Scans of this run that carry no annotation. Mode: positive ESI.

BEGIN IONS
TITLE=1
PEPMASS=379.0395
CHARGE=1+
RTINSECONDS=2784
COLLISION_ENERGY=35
309.978 31
311.031 100
END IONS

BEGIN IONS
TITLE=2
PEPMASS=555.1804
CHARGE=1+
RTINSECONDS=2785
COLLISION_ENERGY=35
407.037 19
451.963 36
458.243 22
474.988 19
490.168 22
523.152 35
529.245 23
534.465 20
536.377 44
537.307 29
538.249 57
539.707 37
542.968 65
548.468 100
END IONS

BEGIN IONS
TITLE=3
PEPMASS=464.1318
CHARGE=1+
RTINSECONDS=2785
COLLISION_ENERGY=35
191.125 6
193.065 20
193.988 32
195.027 100
196.152 12
207.112 7
208.094 27
209.060 83
210.055 11
211.090 19
212.951 4
445.272 19
446.345 6
454.160 7
END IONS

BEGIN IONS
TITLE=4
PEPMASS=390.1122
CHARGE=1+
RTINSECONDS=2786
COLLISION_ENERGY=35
136.974 38
165.195 32
248.060 13
296.241 15
307.998 100
316.732 13
321.861 17
343.183 19
349.187 22
371.213 33
372.250 49
374.677 13
375.761 16
382.173 20
END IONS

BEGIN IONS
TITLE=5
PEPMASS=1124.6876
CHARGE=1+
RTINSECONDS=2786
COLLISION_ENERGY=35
994.729 5
995.681 7
1037.661 2
1038.627 4
1065.681 62
1066.642 100
1067.690 7
1096.765 4
1105.674 15
1106.628 24
1107.792 2
END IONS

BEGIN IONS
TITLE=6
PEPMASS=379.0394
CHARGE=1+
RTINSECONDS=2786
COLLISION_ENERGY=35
310.002 33
311.005 100
END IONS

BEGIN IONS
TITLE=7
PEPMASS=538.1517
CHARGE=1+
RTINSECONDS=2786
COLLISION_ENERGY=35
283.135 31
350.139 15
372.330 18
407.187 14
469.863 33
501.859 37
506.548 14
507.413 16
510.286 26
519.299 100
520.357 58
521.314 98
522.195 19
528.536 14
END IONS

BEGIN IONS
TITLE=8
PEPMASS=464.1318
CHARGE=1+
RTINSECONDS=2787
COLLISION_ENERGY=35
192.178 5
193.032 28
194.133 46
195.107 81
196.152 9
207.087 11
208.123 22
209.028 100
210.099 18
211.061 15
227.030 5
427.981 5
445.304 17
446.506 8
END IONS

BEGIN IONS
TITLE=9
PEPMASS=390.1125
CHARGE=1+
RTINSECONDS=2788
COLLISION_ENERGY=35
137.065 20
164.135 10
271.324 13
296.301 13
308.039 100
322.105 30
330.195 15
334.272 12
335.270 12
344.267 11
352.122 10
354.219 9
372.331 59
380.662 14
END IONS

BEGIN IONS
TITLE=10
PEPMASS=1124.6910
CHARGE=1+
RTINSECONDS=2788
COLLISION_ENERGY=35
899.399 2
994.629 4
995.624 8
1038.575 4
1065.635 39
1066.618 100
1067.718 7
1096.666 3
1105.779 10
1106.660 21
1107.710 2
END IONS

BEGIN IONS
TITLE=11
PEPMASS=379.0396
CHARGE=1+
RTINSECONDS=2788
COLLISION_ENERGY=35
310.087 40
311.042 100
END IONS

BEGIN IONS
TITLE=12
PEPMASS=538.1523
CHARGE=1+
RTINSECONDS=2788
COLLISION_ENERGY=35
282.115 13
282.953 12
283.890 14
326.190 12
333.227 11
469.922 26
491.286 19
507.319 12
519.283 51
520.397 100
521.332 66
522.086 22
522.786 26
529.393 11
END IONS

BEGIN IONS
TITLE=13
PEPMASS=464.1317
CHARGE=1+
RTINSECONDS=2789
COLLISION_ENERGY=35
192.171 10
192.902 29
193.957 28
195.099 100
196.100 15
207.179 25
208.185 49
209.150 92
210.152 22
211.094 21
213.156 7
445.266 25
446.409 13
454.694 13
END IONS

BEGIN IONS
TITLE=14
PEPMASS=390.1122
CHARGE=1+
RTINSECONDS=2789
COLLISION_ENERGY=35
118.956 24
137.109 89
164.153 17
165.153 44
220.232 15
296.303 19
307.372 22
307.986 100
322.232 18
332.105 19
353.334 14
371.397 19
372.359 39
380.656 14
END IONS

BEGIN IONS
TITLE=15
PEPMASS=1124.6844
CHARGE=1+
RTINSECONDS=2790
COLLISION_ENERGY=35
864.490 2
994.663 4
995.665 6
1038.670 4
1065.648 48
1066.630 100
1067.652 5
1095.719 2
1096.732 4
1105.676 12
1106.685 22
END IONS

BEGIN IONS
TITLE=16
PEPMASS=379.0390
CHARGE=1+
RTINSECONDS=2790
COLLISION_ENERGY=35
309.986 32
311.007 100
END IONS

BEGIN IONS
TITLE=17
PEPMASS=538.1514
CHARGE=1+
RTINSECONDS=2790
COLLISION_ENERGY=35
283.036 18
298.349 16
464.173 15
469.913 24
492.993 22
501.359 29
502.442 20
505.444 18
510.170 29
519.299 78
520.271 68
521.117 100
522.204 19
528.538 19
END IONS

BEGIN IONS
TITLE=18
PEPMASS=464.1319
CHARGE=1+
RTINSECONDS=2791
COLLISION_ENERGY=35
193.102 29
194.107 31
195.069 100
196.161 9
207.060 14
208.044 16
209.107 59
210.121 10
211.101 14
227.044 8
428.122 14
445.373 24
446.305 13
455.130 7
END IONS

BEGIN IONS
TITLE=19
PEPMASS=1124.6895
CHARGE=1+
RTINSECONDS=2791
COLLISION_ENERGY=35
864.558 3
994.651 4
995.619 6
1038.672 4
1065.648 44
1066.669 100
1067.704 8
1096.673 4
1105.824 13
1106.690 21
1107.742 2
END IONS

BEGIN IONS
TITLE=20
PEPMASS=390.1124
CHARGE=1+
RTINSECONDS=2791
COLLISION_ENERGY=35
137.078 60
164.141 19
251.115 22
291.225 15
308.047 100
321.985 28
332.220 29
344.368 15
358.275 19
360.234 38
365.265 18
371.423 83
372.274 55
373.194 14
END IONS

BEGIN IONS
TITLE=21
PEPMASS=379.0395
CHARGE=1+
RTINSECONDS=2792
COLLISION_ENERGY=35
309.983 32
310.977 100
END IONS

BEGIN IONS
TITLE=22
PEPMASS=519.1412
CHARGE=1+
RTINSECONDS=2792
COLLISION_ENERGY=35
221.147 3
265.062 3
267.139 4
281.026 100
298.782 5
341.051 3
415.022 5
487.119 5
500.383 2
502.878 57
504.074 3
END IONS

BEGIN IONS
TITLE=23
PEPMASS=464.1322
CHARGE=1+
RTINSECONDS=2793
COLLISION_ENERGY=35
193.080 24
194.186 34
195.047 100
196.054 16
207.067 12
208.084 26
209.094 74
210.092 8
210.974 12
226.990 10
417.874 7
445.265 9
446.330 17
454.726 6
END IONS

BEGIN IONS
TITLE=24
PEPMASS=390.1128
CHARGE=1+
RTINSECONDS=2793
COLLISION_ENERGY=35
120.947 15
137.073 71
153.079 25
164.112 46
165.127 34
223.067 13
298.059 19
308.044 100
322.231 19
347.155 12
354.247 14
371.341 31
372.328 73
375.899 22
END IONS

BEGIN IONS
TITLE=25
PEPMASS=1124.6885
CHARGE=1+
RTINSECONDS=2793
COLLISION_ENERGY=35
864.592 2
994.647 3
995.597 8
1038.681 4
1065.837 50
1066.683 100
1067.787 6
1096.713 4
1105.655 8
1106.649 29
END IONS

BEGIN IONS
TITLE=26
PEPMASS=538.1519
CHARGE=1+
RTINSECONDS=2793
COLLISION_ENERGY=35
283.205 25
407.240 17
439.214 19
470.063 40
493.676 30
501.713 32
510.121 21
518.810 56
519.467 95
520.381 57
521.152 100
522.177 31
528.535 19
529.405 21
END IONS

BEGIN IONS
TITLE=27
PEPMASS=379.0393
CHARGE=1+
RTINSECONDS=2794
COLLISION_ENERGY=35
310.013 33
311.006 100
END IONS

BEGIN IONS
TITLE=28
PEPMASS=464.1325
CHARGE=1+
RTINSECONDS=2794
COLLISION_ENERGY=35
193.071 30
194.144 32
195.062 100
196.104 8
207.227 18
208.068 35
209.065 70
210.039 18
210.964 14
226.212 9
227.077 14
431.475 8
445.335 28
446.403 27
END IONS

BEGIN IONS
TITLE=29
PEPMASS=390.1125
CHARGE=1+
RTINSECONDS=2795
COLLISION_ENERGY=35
118.894 18
137.100 100
152.943 36
165.108 24
307.920 92
330.322 15
332.318 32
333.180 18
344.671 25
346.363 14
352.168 29
360.843 23
372.453 86
374.879 38
END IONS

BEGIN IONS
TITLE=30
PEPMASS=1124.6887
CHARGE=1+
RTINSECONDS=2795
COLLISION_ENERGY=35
864.504 3
994.541 4
995.603 7
1038.620 5
1065.753 42
1066.644 100
1067.626 6
1096.624 4
1105.774 10
1106.687 26
END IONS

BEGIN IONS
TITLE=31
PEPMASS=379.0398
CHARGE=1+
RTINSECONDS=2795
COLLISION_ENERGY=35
309.998 34
310.998 100
END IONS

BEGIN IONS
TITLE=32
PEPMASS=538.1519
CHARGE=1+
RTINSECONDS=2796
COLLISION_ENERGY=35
281.133 14
283.011 27
395.364 16
470.076 22
481.339 36
493.458 18
502.024 17
518.822 24
519.602 88
520.393 76
521.310 100
522.180 21
529.452 38
530.441 21
END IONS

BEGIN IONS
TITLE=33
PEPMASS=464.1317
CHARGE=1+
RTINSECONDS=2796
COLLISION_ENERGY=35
178.993 4
193.035 33
194.046 27
195.011 100
196.002 9
207.120 5
208.075 36
209.046 79
210.006 9
211.054 7
226.892 7
260.263 6
445.275 23
446.375 10
END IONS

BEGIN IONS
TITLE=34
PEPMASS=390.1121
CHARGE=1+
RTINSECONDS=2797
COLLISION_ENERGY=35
137.137 41
138.106 16
152.975 16
164.069 25
165.120 36
284.099 11
307.919 100
322.002 9
348.665 19
353.191 9
362.228 16
371.268 44
372.311 79
373.436 10
END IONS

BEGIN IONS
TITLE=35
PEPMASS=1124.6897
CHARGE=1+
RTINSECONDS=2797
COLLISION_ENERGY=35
994.648 4
995.589 7
1038.703 4
1065.621 52
1066.620 100
1067.609 7
1096.670 4
1105.624 10
1106.666 25
END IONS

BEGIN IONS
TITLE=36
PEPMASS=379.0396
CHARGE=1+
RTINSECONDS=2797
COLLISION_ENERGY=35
309.989 33
310.943 100
END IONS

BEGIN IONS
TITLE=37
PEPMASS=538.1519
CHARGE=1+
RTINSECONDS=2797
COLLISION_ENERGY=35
279.946 11
283.062 23
395.224 12
409.228 12
463.205 11
469.952 28
501.816 20
508.944 11
510.410 13
519.388 40
520.582 100
521.248 98
522.305 16
535.238 16
END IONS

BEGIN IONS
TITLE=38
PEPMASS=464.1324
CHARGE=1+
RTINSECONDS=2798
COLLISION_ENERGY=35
193.102 36
194.031 42
195.086 100
196.154 9
207.137 11
208.013 22
209.125 57
210.190 9
211.101 20
227.029 9
445.369 25
446.292 24
454.673 7
455.394 5
END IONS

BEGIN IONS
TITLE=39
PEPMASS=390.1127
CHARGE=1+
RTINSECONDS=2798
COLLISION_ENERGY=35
137.114 48
164.157 16
165.189 16
166.143 13
251.143 24
307.990 100
344.335 10
347.384 14
348.725 30
358.385 13
359.152 15
371.150 23
372.276 67
376.060 17
END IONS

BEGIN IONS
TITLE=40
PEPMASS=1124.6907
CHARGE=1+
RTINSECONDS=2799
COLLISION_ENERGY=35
994.596 6
995.604 6
1037.718 3
1038.630 4
1065.657 59
1066.656 100
1067.663 7
1095.636 2
1096.704 4
1105.645 14
1106.620 24
1107.672 2
END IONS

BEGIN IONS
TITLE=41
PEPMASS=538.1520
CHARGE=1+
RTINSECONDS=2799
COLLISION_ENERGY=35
269.069 15
462.470 19
469.910 20
492.048 19
493.526 16
501.988 20
506.026 17
507.481 15
510.282 16
519.172 68
520.227 100
521.322 64
522.360 15
529.344 15
END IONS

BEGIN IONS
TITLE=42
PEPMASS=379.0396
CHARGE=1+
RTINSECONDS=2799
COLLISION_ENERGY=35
309.969 30
310.951 100
END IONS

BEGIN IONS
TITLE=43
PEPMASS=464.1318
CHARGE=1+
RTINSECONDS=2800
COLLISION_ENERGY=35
193.045 28
194.105 28
195.060 100
196.087 9
207.075 10
208.016 34
209.052 80
209.999 13
211.023 7
226.841 12
334.226 4
427.245 5
445.417 29
446.376 14
END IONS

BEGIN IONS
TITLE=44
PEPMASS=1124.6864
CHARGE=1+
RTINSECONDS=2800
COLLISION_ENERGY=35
864.566 3
994.604 4
995.672 7
1038.701 5
1065.757 48
1066.659 100
1067.712 7
1096.652 4
1105.743 11
1106.669 25
1107.686 2
END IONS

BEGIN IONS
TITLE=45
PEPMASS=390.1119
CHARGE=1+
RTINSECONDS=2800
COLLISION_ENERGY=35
119.063 26
137.064 72
138.066 21
165.094 17
207.085 15
222.130 12
289.235 12
307.959 100
348.864 22
358.118 12
361.397 40
371.353 28
372.208 81
380.743 32
END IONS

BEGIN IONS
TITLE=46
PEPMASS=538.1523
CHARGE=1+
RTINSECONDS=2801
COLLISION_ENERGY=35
267.192 19
283.303 23
491.988 23
493.335 14
494.304 20
495.306 14
506.374 24
507.403 15
510.372 29
519.292 69
520.277 61
521.278 100
522.214 20
524.448 15
END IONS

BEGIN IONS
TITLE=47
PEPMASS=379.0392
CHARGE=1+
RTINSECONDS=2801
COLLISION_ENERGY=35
310.126 45
311.011 100
END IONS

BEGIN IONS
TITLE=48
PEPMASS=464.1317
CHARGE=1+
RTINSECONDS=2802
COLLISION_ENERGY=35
192.993 41
194.027 42
195.007 100
196.084 4
207.061 14
208.041 43
209.096 100
210.131 16
211.128 23
226.929 9
431.163 3
445.488 29
446.517 9
454.531 4
END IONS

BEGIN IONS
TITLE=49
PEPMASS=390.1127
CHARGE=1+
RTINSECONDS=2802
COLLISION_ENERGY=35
119.101 23
137.084 75
138.075 17
153.007 13
164.171 33
296.156 10
308.057 100
322.154 15
346.304 11
362.367 16
371.279 58
372.388 60
375.940 12
380.890 11
END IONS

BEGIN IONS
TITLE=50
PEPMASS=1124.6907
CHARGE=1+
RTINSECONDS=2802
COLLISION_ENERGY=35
864.525 3
994.485 4
995.545 7
1038.683 4
1065.724 54
1066.646 100
1067.623 6
1096.624 4
1105.645 11
1106.628 28
1107.673 2
END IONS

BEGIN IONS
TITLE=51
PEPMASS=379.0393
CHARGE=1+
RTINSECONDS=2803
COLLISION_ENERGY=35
309.967 34
310.986 100
END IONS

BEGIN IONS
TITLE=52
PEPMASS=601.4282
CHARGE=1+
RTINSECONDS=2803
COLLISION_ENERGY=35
209.264 11
221.066 19
225.207 19
299.227 7
361.252 14
415.361 14
508.348 9
509.313 15
527.605 7
565.361 28
582.640 50
583.407 100
584.175 9
585.002 8
END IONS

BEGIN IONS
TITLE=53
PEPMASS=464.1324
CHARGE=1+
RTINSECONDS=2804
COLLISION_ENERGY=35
192.133 7
193.070 42
194.022 36
195.018 100
196.183 7
207.196 14
208.157 21
209.044 64
210.000 17
211.008 23
226.978 6
267.091 7
445.434 26
446.362 18
END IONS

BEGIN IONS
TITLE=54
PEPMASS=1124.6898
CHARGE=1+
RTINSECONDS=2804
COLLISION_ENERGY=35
864.547 2
994.722 6
995.615 8
1037.739 2
1038.727 5
1065.801 69
1066.671 100
1067.620 8
1096.696 3
1105.614 11
1106.681 27
1107.680 3
END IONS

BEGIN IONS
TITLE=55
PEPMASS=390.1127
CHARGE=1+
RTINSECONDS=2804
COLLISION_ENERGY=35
137.069 17
165.194 15
206.762 8
224.278 11
298.119 28
304.987 11
308.130 100
317.118 8
321.873 17
332.220 11
368.025 7
371.358 24
372.361 58
381.303 20
END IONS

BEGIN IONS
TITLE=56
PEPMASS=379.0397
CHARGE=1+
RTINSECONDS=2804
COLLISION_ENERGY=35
309.996 34
310.974 100
END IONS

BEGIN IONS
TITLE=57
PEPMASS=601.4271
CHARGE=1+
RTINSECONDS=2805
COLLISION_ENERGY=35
207.130 7
221.138 20
225.124 11
313.300 8
343.298 7
361.315 8
375.456 6
415.396 15
491.190 6
508.167 6
509.232 18
565.437 16
582.611 23
583.423 100
END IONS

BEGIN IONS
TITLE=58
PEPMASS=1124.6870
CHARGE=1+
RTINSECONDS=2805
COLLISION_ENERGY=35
994.570 3
995.594 7
1038.701 3
1065.660 34
1066.639 100
1067.677 5
1096.669 2
1105.746 8
1106.701 25
END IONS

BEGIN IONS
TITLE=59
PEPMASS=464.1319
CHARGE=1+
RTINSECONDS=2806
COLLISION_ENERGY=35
193.064 35
194.043 37
195.079 100
196.115 6
208.166 27
209.118 68
210.124 21
211.044 24
212.052 6
226.972 7
306.927 4
427.501 4
445.425 24
446.378 26
END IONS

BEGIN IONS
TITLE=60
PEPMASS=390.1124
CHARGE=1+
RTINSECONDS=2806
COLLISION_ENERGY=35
137.108 67
138.115 12
251.063 19
297.960 10
308.035 100
314.689 11
322.019 11
332.334 11
343.761 11
371.334 42
372.359 50
374.969 27
380.808 9
382.254 14
END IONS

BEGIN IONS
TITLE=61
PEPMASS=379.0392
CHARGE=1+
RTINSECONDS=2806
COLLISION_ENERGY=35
309.986 38
310.998 100
END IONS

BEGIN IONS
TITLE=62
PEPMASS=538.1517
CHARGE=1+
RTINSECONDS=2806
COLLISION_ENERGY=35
283.283 17
425.289 11
439.398 12
470.189 39
492.005 14
501.140 18
502.150 15
510.352 19
519.308 66
520.347 57
521.215 100
522.427 16
528.549 15
529.686 30
END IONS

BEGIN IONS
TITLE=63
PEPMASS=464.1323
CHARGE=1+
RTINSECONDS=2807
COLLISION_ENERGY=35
192.977 36
194.096 47
195.106 100
196.050 16
207.087 13
208.123 25
209.043 81
210.082 16
211.143 13
213.033 6
227.053 7
426.660 6
445.290 23
446.360 16
END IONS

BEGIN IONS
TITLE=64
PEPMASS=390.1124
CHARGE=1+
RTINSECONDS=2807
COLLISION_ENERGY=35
119.160 20
137.034 43
153.033 8
165.205 22
298.085 9
307.947 91
315.255 11
321.953 14
362.306 10
371.395 26
372.422 100
375.971 22
380.694 21
382.149 16
END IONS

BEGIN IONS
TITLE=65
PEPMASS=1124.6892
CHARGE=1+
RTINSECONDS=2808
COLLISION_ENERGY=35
994.752 3
995.615 7
1038.726 5
1065.724 34
1066.660 100
1067.607 6
1096.691 3
1105.669 5
1106.659 26
END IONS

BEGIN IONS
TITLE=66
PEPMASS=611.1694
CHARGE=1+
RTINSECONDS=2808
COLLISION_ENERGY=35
195.093 14
196.089 7
236.120 6
365.359 7
366.259 10
369.234 8
397.261 45
398.282 93
399.279 11
437.157 13
448.236 40
449.237 100
450.290 17
578.239 31
END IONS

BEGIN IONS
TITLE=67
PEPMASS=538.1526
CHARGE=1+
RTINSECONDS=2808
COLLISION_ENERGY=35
282.226 22
283.108 24
389.214 11
451.273 13
469.900 17
492.400 13
496.898 18
502.039 25
505.149 13
510.384 41
519.376 100
520.377 77
521.359 79
522.678 20
END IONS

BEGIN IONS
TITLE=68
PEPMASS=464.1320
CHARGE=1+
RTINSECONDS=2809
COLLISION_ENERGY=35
193.043 29
194.096 33
195.108 100
196.013 6
207.184 9
208.088 34
209.048 73
210.120 17
211.028 18
213.004 7
226.849 7
445.289 28
446.318 9
454.721 6
END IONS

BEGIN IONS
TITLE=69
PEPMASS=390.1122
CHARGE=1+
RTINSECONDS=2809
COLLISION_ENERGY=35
137.080 68
164.039 42
165.198 32
276.201 16
288.759 8
296.367 11
308.133 87
321.850 12
332.343 9
361.342 14
362.168 10
371.407 69
372.379 100
380.393 12
END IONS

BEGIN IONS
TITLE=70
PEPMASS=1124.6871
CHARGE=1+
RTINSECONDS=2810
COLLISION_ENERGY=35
994.546 6
995.590 7
1037.661 3
1038.600 4
1065.621 71
1066.614 100
1067.687 5
1095.707 2
1096.755 3
1105.676 16
1106.659 26
END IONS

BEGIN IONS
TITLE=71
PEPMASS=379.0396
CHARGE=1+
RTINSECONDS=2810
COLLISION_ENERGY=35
309.995 33
311.063 100
END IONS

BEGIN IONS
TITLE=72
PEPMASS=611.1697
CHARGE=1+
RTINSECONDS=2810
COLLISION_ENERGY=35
195.117 13
196.179 6
366.318 13
369.222 7
397.200 41
398.258 82
399.270 13
436.140 6
437.248 14
448.145 37
449.180 100
450.266 15
578.283 31
579.384 6
END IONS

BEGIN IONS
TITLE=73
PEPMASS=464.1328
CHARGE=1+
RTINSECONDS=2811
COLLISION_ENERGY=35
193.111 31
194.040 33
195.079 100
196.126 8
207.020 14
208.039 39
209.114 76
209.960 14
211.104 14
212.895 6
227.004 7
427.513 11
446.453 8
454.725 10
END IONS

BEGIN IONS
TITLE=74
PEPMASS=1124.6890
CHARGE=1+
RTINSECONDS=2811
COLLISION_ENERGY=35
863.517 2
864.584 2
994.638 6
995.722 7
1037.641 2
1038.644 4
1065.075 2
1065.697 63
1066.652 100
1067.688 6
1095.641 2
1096.689 3
1105.643 14
1106.688 25
END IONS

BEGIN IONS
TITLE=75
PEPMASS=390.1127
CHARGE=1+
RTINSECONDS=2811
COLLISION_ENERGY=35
137.174 89
138.153 21
152.983 22
164.025 15
165.186 26
234.273 10
260.148 11
296.326 13
308.029 100
346.839 12
357.354 10
371.171 42
372.176 83
374.840 44
END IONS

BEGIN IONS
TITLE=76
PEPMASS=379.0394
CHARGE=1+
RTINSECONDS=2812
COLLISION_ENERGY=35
309.983 32
310.983 100
END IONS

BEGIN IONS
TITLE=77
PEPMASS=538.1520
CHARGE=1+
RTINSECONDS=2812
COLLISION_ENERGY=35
283.117 47
326.276 19
462.133 19
469.958 25
488.169 15
491.158 16
492.279 16
502.195 29
504.948 28
510.494 19
519.250 41
520.396 100
521.316 82
522.406 18
END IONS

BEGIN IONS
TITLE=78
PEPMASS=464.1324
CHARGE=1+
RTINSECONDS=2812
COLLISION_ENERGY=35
191.985 10
192.990 29
194.077 33
195.087 96
207.065 11
208.058 27
209.128 100
211.048 16
226.037 9
227.003 7
428.287 8
445.370 19
446.246 11
454.894 12
END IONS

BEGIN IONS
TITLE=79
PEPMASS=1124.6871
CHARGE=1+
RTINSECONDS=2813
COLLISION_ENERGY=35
863.574 2
864.455 2
994.582 6
995.592 6
1037.651 3
1038.680 4
1065.628 74
1066.620 100
1067.710 5
1095.613 3
1096.628 4
1105.641 16
1106.656 25
END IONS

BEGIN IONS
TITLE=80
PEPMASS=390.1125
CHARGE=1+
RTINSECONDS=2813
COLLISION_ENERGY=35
134.968 16
137.019 87
153.074 47
164.038 37
165.140 47
250.990 17
307.975 100
322.061 55
354.303 19
362.162 15
371.263 44
374.879 33
381.371 21
382.262 23
END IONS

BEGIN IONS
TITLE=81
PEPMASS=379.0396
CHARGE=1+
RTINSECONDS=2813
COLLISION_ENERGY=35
309.985 35
310.962 100
END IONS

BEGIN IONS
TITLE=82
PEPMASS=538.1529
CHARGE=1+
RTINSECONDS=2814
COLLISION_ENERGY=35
283.238 19
308.345 9
336.037 9
393.785 11
425.502 13
462.530 13
469.718 15
502.110 35
507.410 11
510.123 24
519.291 71
520.281 46
521.178 100
522.387 16
END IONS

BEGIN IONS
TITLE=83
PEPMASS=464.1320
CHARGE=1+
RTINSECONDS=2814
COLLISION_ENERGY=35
193.085 34
194.182 26
194.987 100
196.131 9
207.121 15
208.147 46
209.010 86
210.159 15
211.098 14
213.052 9
227.075 9
445.309 26
446.299 28
454.453 12
END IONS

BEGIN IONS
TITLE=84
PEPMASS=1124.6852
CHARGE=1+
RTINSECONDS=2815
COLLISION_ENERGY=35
864.484 2
898.529 2
994.668 6
995.618 7
1037.713 3
1038.718 4
1065.672 77
1066.658 100
1067.696 7
1095.591 3
1096.680 3
1105.612 17
1106.630 26
END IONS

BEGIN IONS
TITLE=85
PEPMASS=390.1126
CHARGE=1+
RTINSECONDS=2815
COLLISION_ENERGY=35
119.115 35
137.095 95
164.120 50
165.140 20
180.180 13
207.187 12
279.190 20
308.037 100
322.000 35
325.816 12
346.888 13
371.288 34
375.140 20
380.680 20
END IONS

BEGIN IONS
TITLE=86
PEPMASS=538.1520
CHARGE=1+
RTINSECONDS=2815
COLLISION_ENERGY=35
283.271 14
388.910 12
394.159 15
395.079 12
465.046 11
469.897 34
510.471 20
515.772 13
517.949 21
519.329 83
520.418 100
521.398 58
522.280 21
529.589 48
END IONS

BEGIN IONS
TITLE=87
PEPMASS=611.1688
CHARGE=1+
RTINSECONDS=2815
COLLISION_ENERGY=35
195.097 13
365.296 8
366.258 15
368.240 8
369.250 11
397.247 41
398.266 100
399.382 17
436.377 8
437.176 14
448.245 41
449.268 93
450.350 15
578.243 32
END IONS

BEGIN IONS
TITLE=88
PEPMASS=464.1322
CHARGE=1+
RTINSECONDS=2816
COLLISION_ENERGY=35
193.046 36
194.065 38
195.091 100
196.050 9
207.037 9
208.147 30
209.088 84
210.036 18
210.982 15
212.047 10
227.055 13
405.244 6
445.287 28
446.283 10
END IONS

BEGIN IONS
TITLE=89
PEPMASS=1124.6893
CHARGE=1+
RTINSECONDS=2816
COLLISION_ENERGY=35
863.503 2
994.564 7
995.669 6
1037.631 3
1038.639 4
1065.620 72
1066.611 100
1067.697 6
1095.652 2
1096.672 5
1105.646 15
1106.610 26
END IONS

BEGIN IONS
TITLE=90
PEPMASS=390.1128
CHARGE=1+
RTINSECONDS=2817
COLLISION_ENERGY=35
137.146 64
152.966 11
164.019 20
165.096 51
241.238 10
308.098 100
318.075 14
322.207 11
344.265 9
346.132 19
360.893 9
375.073 16
380.397 28
382.292 14
END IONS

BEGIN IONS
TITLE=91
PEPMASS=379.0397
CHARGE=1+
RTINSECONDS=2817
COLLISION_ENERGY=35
309.967 33
310.958 100
END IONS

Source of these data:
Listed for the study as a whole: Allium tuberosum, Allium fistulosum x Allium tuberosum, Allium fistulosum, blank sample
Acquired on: LTQ-FT (Thermo Fisher Scientific)
Run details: cultivar: Nissatonegi; organism: Allium fistulosum; tissue: leaf
Project: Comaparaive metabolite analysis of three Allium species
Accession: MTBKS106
